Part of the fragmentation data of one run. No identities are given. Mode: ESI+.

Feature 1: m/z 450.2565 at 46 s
strong (>30%): 330.2139 450.2563
medium (5-30%): 227.1392 251.0488 288.2040 331.2171 414.2356
weak (<5%): 217.1296 239.0486 269.1608 281.0586 286.1517 312.2036 337.1719

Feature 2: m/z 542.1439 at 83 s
strong (>30%): 219.0590 227.1030 247.0539 273.0873 390.1122
medium (5-30%): 161.0712 178.0323 203.0639 213.0660 245.1135 248.0574 326.1138 356.1247 408.1230

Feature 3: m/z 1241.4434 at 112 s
strong (>30%): 215.1030 233.1136 549.1833 567.1942 585.2047 603.2155 621.2259
medium (5-30%): 325.1035 335.0879 451.1828 469.1937 487.2039 531.1732 575.2202

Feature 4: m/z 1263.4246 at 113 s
strong (>30%): 411.1014 643.2076
medium (5-30%): 254.0672 369.0906 388.1266 412.1030 644.2083 995.7058 1133.4452
weak (<5%): 171.1739 216.0130 294.6913 520.0016 1164.9849

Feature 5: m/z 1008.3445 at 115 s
strong (>30%): 388.1256
medium (5-30%): 254.0675 389.1290

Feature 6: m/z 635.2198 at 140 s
strong (>30%): 407.1786
medium (5-30%): 136.0758 408.1810 505.1558 519.2314 537.2413
weak (<5%): 147.0588 259.1112 295.1256 295.1658 305.1102 390.1522 506.1581 617.2092

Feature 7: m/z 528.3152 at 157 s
strong (>30%): 371.2408 484.3251 528.3149
medium (5-30%): 197.1288 223.1191 256.1411 336.2036 353.2297 354.2142 372.2440 467.2985 485.3278
weak (<5%): 116.0708 271.1765

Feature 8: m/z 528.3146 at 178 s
strong (>30%): 371.2409 484.3250 528.3150
medium (5-30%): 197.1289 271.1769 288.2032 336.2041 353.2309 354.2133 372.2439 415.2308 485.3283
weak (<5%): 175.1194 223.1197

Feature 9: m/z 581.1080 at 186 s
strong (>30%): 411.0650
medium (5-30%): 258.0223 304.0278 383.0701 393.0545 401.0808 412.0682 429.0757
weak (<5%): 286.0172 347.0490 351.0440 363.0439 369.0544

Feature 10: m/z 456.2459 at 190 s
strong (>30%): 275.0989 277.1145
medium (5-30%): 182.1542 258.0724
weak (<5%): 134.0813 214.0825 215.0665 232.0931 276.1030 278.1185

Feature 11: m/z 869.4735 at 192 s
strong (>30%): 582.2892
medium (5-30%): 244.0435 271.1403 295.1399 313.1511 324.1924 358.1725 367.0758 426.2350 433.1069 583.2935 635.3517 636.3370 681.3593

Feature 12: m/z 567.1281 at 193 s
strong (>30%): 244.0430 367.0752
medium (5-30%): 245.0462 355.0752 368.0783 397.0857 433.1068
weak (<5%): 218.0273

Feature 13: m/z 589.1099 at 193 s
strong (>30%): 455.0889
medium (5-30%): 456.0921 589.1106
weak (<5%): 377.0572 437.0784 473.0998

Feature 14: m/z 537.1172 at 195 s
strong (>30%): 385.0858
medium (5-30%): 214.0324 260.0380 275.0991 321.0707 325.0648 357.0908 386.0894
weak (<5%): 144.0656 277.1147 337.0287 337.0651 367.0760 403.0952

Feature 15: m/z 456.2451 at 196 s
strong (>30%): 275.0989 277.1145
medium (5-30%): 182.1541 258.0724
weak (<5%): 134.0813 214.0825 232.0930 276.1029 278.1183

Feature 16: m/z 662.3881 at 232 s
strong (>30%): 234.1240 249.1713 277.1663 390.2505
medium (5-30%): 229.1552 278.1698 342.2391 362.2557
weak (<5%): 235.1278 391.2534

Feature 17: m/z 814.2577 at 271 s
strong (>30%): 308.0458 370.0463 388.0569 658.2515
medium (5-30%): 253.0274 288.0404 304.0357 311.0693 314.0198 354.0516 355.0589 411.1581 442.0310 460.0415

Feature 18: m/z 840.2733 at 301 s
strong (>30%): 355.0588 370.0464 388.0569
medium (5-30%): 253.0274 304.0358 308.0457 311.0692 354.0518 398.0415 437.1734 442.0316 453.1686 460.0418 684.2675

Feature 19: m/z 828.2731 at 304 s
strong (>30%): 308.0457 370.0463 388.0569 672.2667
medium (5-30%): 253.0278 288.0404 304.0355 311.0692 314.0201 354.0517 355.0592 425.1737 442.0312 460.0423

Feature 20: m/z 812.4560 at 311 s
strong (>30%): 120.0810 261.1603 295.1447 332.1611 408.2290
medium (5-30%): 233.1653 267.1497 332.1965 350.1716 378.1819 396.1927 592.3139 645.3407 663.3511

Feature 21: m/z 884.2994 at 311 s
strong (>30%): 370.0464 388.0569 407.2544 497.1953
medium (5-30%): 253.0273 308.0457 314.0198 354.0522 355.0590 425.2651 442.0314 460.0446 479.1837 481.1996

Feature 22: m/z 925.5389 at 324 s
strong (>30%): 120.0809 233.1652 249.1238 261.1601 295.1446 298.1765 332.1610 332.1971 378.1822 396.1924 408.2288 491.2664 574.3028 592.3134

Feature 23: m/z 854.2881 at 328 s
strong (>30%): 370.0463 388.0570 698.2834
medium (5-30%): 253.0272 288.0406 304.0357 308.0459 311.0697 354.0520 355.0586 411.0740 451.1903 460.0414 467.1842

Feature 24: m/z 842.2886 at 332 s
strong (>30%): 308.0461 354.0517 370.0463 388.0571 442.0304 686.2817
medium (5-30%): 271.0379 288.0405 304.0356 311.0694 314.0198 355.0591 439.1890 460.0418

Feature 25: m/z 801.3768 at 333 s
strong (>30%): 215.1030 377.2441 395.2547
medium (5-30%): 100.0758 197.0922 198.0763 264.2325 396.2582
weak (<5%): 180.0658 216.1065 246.2222 279.2440 297.2538 378.2476

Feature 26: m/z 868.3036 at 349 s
strong (>30%): 308.0458 370.0462 388.0566 712.2990
medium (5-30%): 253.0273 288.0404 304.0355 354.0514 355.0587 411.0728 442.0309 460.0415 465.2053 481.2001

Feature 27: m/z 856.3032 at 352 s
strong (>30%): 308.0457 370.0462 388.0567 700.2983
medium (5-30%): 253.0272 288.0406 304.0355 311.0692 314.0198 354.0514 355.0590 442.0309 453.2050 460.0414

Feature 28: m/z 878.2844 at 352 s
strong (>30%): 403.2567 419.2523 421.2677 475.1868 878.2858
medium (5-30%): 265.0800 293.0198 337.0104 376.0327 377.0415 392.0271 395.0516 447.2463 476.1880

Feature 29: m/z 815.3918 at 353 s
strong (>30%): 215.1030 391.2597 409.2702
medium (5-30%): 100.0757 197.0923 278.2480 410.2734
weak (<5%): 180.0657 198.0764 216.1061 260.2379 293.2589 325.1035 392.2628

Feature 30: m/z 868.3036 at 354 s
strong (>30%): 308.0457 370.0462 388.0568 712.2982
medium (5-30%): 253.0271 304.0356 311.0693 354.0517 355.0591 411.0726 442.0311 460.0413 465.2054 481.2000

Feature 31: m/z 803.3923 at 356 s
strong (>30%): 215.1029 379.2595 397.2701
medium (5-30%): 100.0758 180.0656 197.0922 198.0762 266.2481 281.2590 380.2631 398.2734
weak (<5%): 168.0657 216.1065 335.0876

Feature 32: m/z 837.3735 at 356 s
strong (>30%): 255.0954 429.1122 431.2521 605.2687 837.3739
medium (5-30%): 409.2699 430.1156 432.2555 449.2628 563.2579 606.2715
weak (<5%): 215.1031 297.1061 333.2513

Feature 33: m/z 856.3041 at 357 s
strong (>30%): 308.0457 370.0462 388.0569 700.2987
medium (5-30%): 253.0274 304.0356 311.0694 354.0513 355.0592 398.0415 411.0730 442.0312 453.2055 460.0414

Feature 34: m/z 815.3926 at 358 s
strong (>30%): 215.1030 391.2595 409.2702
medium (5-30%): 100.0758 197.0923 198.0765 278.2483 410.2739
weak (<5%): 168.0659 180.0661 293.2586 311.2696 335.0878 392.2633

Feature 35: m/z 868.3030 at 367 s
strong (>30%): 370.0464 388.0568 712.2984
medium (5-30%): 253.0274 288.0405 304.0356 308.0457 311.0692 314.0198 354.0516 355.0590 371.0491 442.0306 460.0417

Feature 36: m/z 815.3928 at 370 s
strong (>30%): 215.1030 391.2598 409.2704
medium (5-30%): 100.0759 180.0658 197.0923 198.0764 224.2014 278.2485 293.2591 392.2630 410.2731
weak (<5%): 168.0658 311.2700

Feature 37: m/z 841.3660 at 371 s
strong (>30%): 341.0928 359.1035
medium (5-30%): 360.1070 382.1193 413.0777 431.0882 667.3507 685.3608
weak (<5%): 215.1030 275.0822 369.0876 387.0982 411.2863 769.3806

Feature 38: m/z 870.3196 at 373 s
strong (>30%): 370.0464 388.0569 714.3143
medium (5-30%): 253.0275 288.0403 304.0356 308.0457 311.0696 354.0515 355.0593 411.0729 442.0310 460.0417 467.2209

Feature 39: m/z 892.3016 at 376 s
strong (>30%): 417.2728 433.2679 435.2836 489.2031 892.3021
medium (5-30%): 265.0798 337.0098 359.0303 377.0412 392.0283 395.0521 410.0391 436.2870 461.2631

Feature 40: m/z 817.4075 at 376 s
strong (>30%): 215.1030 393.2754 411.2859
medium (5-30%): 100.0758 180.0657 197.0923 198.0764 280.2639 295.2750 394.2793 412.2892
weak (<5%): 168.0658 214.2168 216.1066

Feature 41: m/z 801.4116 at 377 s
strong (>30%): 199.1079 395.2910
medium (5-30%): 181.0974 182.0815 215.1030 280.2640 377.2802 393.2754 396.2943 411.2859
weak (<5%): 100.0758 197.0922 198.0761 412.2887

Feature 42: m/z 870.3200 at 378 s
strong (>30%): 308.0459 370.0463 388.0569 714.3142
medium (5-30%): 253.0273 288.0407 304.0356 311.0693 314.0201 354.0515 355.0589 442.0310 460.0417 467.2209

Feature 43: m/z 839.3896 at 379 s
strong (>30%): 255.0954 429.1122 433.2678 607.2845 839.3904
medium (5-30%): 411.2857 430.1156 434.2710 451.2786 608.2877
weak (<5%): 215.1030 297.1058 393.2752 565.2739

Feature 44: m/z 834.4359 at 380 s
strong (>30%): 215.1030 393.2753 411.2858
medium (5-30%): 100.0758 197.0923 198.0763 280.2639 394.2787 412.2890
weak (<5%): 180.0657 214.2167 295.2744 325.1030 335.0878

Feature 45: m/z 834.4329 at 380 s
strong (>30%): 215.1030 393.2755 411.2860
medium (5-30%): 100.0758 197.0923 198.0764 280.2639 412.2891
weak (<5%): 168.0658 180.0658 295.2753 325.1035 335.0884 394.2791

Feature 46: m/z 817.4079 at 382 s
strong (>30%): 215.1030 393.2754 411.2859
medium (5-30%): 100.0758 180.0658 197.0923 198.0763 280.2639 295.2748 394.2792 412.2893
weak (<5%): 168.0658 214.2168 325.1034

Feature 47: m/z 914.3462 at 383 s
strong (>30%): 308.0458 370.0464 388.0570
medium (5-30%): 253.0274 304.0356 313.0485 354.0517 355.0590 411.0727 437.3017 442.0309 460.0415 526.2342 527.2409

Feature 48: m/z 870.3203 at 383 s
strong (>30%): 308.0461 370.0463 388.0569 714.3141
medium (5-30%): 215.1031 253.0274 304.0357 311.0697 314.0201 354.0514 355.0591 411.0723 442.0308 460.0413

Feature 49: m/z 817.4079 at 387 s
strong (>30%): 215.1030 393.2753 411.2859
medium (5-30%): 100.0758 180.0657 197.0923 198.0764 216.1063 280.2640 394.2792 412.2889
weak (<5%): 168.0656 214.2169 295.2752

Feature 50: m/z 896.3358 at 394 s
strong (>30%): 308.0460 370.0465 388.0570 460.0419
medium (5-30%): 253.0273 304.0356 311.0696 354.0517 355.0593 411.0728 442.0307 493.2368 509.2315 740.3302

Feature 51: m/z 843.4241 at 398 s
strong (>30%): 215.1030 419.2910 437.3016
medium (5-30%): 100.0758 197.0923 198.0763 216.1065 306.2794 321.2906 420.2949 438.3049
weak (<5%): 180.0657 325.1034 335.0877

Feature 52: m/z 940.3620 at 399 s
strong (>30%): 308.0459 370.0463 388.0569
medium (5-30%): 284.0456 288.0406 304.0355 313.0486 354.0518 355.0590 411.0732 460.0419 463.3174 552.2495 553.2571

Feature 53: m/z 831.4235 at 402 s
strong (>30%): 215.1029 407.2908 425.3012
medium (5-30%): 100.0758 180.0656 197.0922 198.0762 294.2794 309.2903 408.2943 426.3045
weak (<5%): 228.2324 325.1032 335.0875

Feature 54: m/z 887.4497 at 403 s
strong (>30%): 215.1029 445.3065 463.3170 481.3278
medium (5-30%): 100.0758 197.0921 198.0762 241.0821 332.2950 347.3061 446.3097 464.3206 482.3306
weak (<5%): 180.0656

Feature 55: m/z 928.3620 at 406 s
strong (>30%): 370.0464 388.0570
medium (5-30%): 253.0275 304.0356 308.0459 313.0486 354.0516 355.0592 411.0732 442.0312 451.3171 460.0417 540.2501 541.2562

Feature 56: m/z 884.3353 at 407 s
strong (>30%): 308.0457 370.0465 388.0567 728.3288
medium (5-30%): 253.0273 288.0406 304.0362 311.0692 314.0202 354.0517 355.0591 411.0733 442.0308 460.0415

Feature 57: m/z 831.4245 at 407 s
strong (>30%): 215.1030 407.2910 425.3015
medium (5-30%): 100.0758 180.0657 197.0922 198.0763 228.2325 294.2795 309.2901 408.2950 426.3047
weak (<5%): 168.0657 335.0879

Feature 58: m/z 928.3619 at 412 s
strong (>30%): 308.0461 370.0464 388.0568 460.0416
medium (5-30%): 253.0279 304.0354 311.0692 313.0485 354.0512 355.0593 411.0749 442.0312 451.3180 540.2493

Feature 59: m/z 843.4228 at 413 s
strong (>30%): 215.1030 419.2910 437.3016
medium (5-30%): 100.0758 180.0656 197.0922 198.0762 252.2324 306.2796 321.2903 420.2948 438.3052
weak (<5%): 168.0656 339.3016

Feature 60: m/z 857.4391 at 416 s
strong (>30%): 215.1030 433.3064 451.3172
medium (5-30%): 100.0758 197.0920 198.0765 320.2948 434.3105 452.3203
weak (<5%): 111.0805 117.1022 123.0807 216.1063 335.3060

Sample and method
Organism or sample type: Chryseobacterium sp. YR221
Acquired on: Q Exactive
Sample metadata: extract: methanol-water (1:1); medium: R2A; material: culture supernatant; method: C18 reverse phase, positive mode, Q Exactive; strain: Chryseobacterium sp. YR221
Study: Populus trees 153 microbial isolates
Tags: Populus tree, Plant-microbiome
